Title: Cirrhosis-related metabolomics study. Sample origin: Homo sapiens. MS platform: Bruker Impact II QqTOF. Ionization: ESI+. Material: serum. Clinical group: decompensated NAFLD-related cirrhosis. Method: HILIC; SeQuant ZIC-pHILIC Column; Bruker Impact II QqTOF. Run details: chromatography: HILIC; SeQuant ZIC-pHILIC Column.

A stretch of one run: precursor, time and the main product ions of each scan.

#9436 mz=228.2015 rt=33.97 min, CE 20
Dominant (>50%): 95.0858 185.0808 89.0382 81.0691

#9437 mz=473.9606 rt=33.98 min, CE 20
Dominant (>50%): 473.9536 464.9550

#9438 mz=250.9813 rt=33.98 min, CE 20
Dominant (>50%): 223.9764 241.9870
Major (15-50%): 196.9665

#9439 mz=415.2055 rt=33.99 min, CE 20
Dominant (>50%): 119.0855

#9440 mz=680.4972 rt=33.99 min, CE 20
Dominant (>50%): 663.4527 664.4584
Major (15-50%): 607.3892
Minor (4-15%): 665.4568 608.3957

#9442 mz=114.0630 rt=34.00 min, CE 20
Dominant (>50%): 114.0665 70.0653

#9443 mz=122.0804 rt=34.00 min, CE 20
Dominant (>50%): 122.0968

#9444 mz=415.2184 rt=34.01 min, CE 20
Dominant (>50%): 119.0859

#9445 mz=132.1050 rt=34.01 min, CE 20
Dominant (>50%): 86.0962
Major (15-50%): 89.0707

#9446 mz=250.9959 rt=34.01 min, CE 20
Dominant (>50%): 223.9762 241.9863 196.9654

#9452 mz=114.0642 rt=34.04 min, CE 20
Dominant (>50%): 70.0652 114.0661

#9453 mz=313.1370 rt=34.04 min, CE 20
Dominant (>50%): 91.0541
Major (15-50%): 149.0232 311.2017 81.0705

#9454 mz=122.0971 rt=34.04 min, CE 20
Dominant (>50%): 122.0966

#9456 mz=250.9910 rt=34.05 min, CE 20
Dominant (>50%): 223.9771 241.9868 196.9660

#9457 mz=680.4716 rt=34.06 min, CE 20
Dominant (>50%): 663.4542
Major (15-50%): 664.4532 607.3903
Minor (4-15%): 665.4581

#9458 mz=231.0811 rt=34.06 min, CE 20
Dominant (>50%): 89.0388 185.0825

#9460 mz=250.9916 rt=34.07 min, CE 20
Dominant (>50%): 223.9755 241.9863
Major (15-50%): 250.9879 196.9654

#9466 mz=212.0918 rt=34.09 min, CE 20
Dominant (>50%): 212.0952

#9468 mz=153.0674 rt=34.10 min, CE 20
Dominant (>50%): 95.0599

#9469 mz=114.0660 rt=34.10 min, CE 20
Dominant (>50%): 114.0666 70.0653

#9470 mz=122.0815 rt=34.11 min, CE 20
Dominant (>50%): 122.0968

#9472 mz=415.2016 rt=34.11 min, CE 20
Dominant (>50%): 119.0856

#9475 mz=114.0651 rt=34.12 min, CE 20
Dominant (>50%): 70.0650 114.0668

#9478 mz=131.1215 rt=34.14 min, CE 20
Dominant (>50%): 86.0966
Major (15-50%): 84.0796

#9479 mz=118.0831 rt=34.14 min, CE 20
Dominant (>50%): 72.0805

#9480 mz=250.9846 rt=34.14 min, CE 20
Dominant (>50%): 241.9880 223.9763 196.9662 250.9864

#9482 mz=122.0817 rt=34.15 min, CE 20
Dominant (>50%): 122.0971

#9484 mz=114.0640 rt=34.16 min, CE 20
Dominant (>50%): 70.0645 114.0662

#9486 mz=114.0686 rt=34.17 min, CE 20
Dominant (>50%): 114.0672 70.0655

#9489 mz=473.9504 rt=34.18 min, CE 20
Dominant (>50%): 473.9573 464.9580

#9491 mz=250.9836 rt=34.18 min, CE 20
Dominant (>50%): 223.9758 241.9871
Major (15-50%): 196.9661

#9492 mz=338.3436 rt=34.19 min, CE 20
Dominant (>50%): 90.0554 338.3400

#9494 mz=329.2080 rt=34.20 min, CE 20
Dominant (>50%): 91.0543
Major (15-50%): 149.0227

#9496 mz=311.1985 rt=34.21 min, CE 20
Dominant (>50%): 91.0539 311.1995
Major (15-50%): 149.0238

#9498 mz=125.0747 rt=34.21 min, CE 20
Dominant (>50%): 125.0710

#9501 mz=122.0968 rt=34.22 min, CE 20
Dominant (>50%): 122.0966

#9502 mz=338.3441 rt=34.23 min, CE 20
Dominant (>50%): 90.0541

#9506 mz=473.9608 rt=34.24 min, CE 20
Dominant (>50%): 473.9591

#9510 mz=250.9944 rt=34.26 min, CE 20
Dominant (>50%): 223.9763 241.9873
Major (15-50%): 196.9666

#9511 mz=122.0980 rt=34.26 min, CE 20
Dominant (>50%): 122.0971

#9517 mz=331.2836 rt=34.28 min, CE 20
Dominant (>50%): 91.0543
Major (15-50%): 149.0229

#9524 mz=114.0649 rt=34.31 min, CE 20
Dominant (>50%): 114.0671 70.0643

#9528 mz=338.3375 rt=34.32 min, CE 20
Dominant (>50%): 338.3419 90.0555

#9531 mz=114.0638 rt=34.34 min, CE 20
Dominant (>50%): 70.0650 114.0665

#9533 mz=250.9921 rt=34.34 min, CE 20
Dominant (>50%): 241.9869 223.9754 196.9656

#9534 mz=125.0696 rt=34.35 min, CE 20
Dominant (>50%): 125.0710 84.0448

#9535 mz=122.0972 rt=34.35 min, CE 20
Dominant (>50%): 122.0965

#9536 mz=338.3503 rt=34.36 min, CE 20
Dominant (>50%): 90.0548

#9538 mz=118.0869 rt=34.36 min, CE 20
Dominant (>50%): 72.0807

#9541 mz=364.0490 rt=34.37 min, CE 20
Dominant (>50%): 114.0666
Major (15-50%): 116.0711

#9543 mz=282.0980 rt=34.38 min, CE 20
Dominant (>50%): 282.1006 73.0283

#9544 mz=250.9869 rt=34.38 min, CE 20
Dominant (>50%): 223.9766 241.9864
Major (15-50%): 250.9874 196.9646

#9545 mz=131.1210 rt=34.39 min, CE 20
Dominant (>50%): 86.0960
Major (15-50%): 131.1183

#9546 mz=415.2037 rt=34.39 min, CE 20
Dominant (>50%): 119.0857

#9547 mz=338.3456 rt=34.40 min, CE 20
Dominant (>50%): 338.3443 90.0550

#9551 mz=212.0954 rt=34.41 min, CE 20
Dominant (>50%): 212.0965

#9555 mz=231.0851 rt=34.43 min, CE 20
Dominant (>50%): 185.0805 89.0385 231.0870

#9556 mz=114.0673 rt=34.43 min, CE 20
Dominant (>50%): 114.0665 70.0646

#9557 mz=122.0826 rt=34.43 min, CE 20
Dominant (>50%): 122.0970

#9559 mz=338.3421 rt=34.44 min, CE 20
Dominant (>50%): 90.0548 338.3408
